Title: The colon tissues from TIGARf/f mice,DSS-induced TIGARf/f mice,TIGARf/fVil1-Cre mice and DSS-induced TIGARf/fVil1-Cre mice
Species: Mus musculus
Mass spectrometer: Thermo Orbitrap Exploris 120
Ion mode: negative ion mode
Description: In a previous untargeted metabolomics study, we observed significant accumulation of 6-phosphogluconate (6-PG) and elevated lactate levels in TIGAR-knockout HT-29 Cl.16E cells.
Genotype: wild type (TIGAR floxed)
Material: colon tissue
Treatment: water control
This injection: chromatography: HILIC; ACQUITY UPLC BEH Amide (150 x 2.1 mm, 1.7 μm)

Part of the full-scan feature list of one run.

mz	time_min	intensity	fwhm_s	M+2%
199.061	2.34	1.7e5	5	-
257.993	2.34	1.4e5	10	-
184.982	2.35	4.7e5	10	-
197.894	2.35	4.0e5	10	-
216.943	2.35	2.2e5	11	-
263.942	2.35	1.3e5	9	-
182.007	2.35	1.2e5	11	-
195.986	2.36	1.4e5	7	-
168.975	2.36	1.1e5	7	-
157.971	2.36	8.5e5	12	-
221.082	2.36	2.4e5	5	-
219.917	2.36	2.3e5	10	-
201.890	2.36	2.0e5	9	-
154.996	2.36	1.6e5	10	-
127.906	2.36	1.4e5	9	-
199.891	2.37	4.0e5	10	-
125.909	2.37	1.4e5	10	-
593.130	2.37	6.3e5	4	-
264.158	2.37	1.5e5	7	-
324.179	2.37	1.5e5	5	-
192.898	2.37	1.2e5	10	-
221.938	2.38	1.4e5	10	-
241.083	2.38	6.1e5	7	-
351.217	2.38	2.4e5	4	-
317.976	2.39	2.7e5	101	-
278.933	2.39	1.8e5	60	-
161.867	2.39	1.4e5	10	-
353.232	2.40	1.2e5	5	-
157.087	2.42	1.5e5	12	-
891.596	2.42	1.9e5	12	-
346.114	2.42	1.7e5	21	-
198.853	2.42	1.2e5	20	-
220.914	2.43	1.7e5	12	-
890.591	2.44	3.4e5	13	-
328.104	2.45	1.9e5	21	-
234.926	2.45	1.3e5	58	-
852.609	2.45	2.9e5	16	-
268.963	2.45	1.3e5	15	-
824.576	2.46	6.5e5	24	-
850.595	2.46	2.5e5	18	-
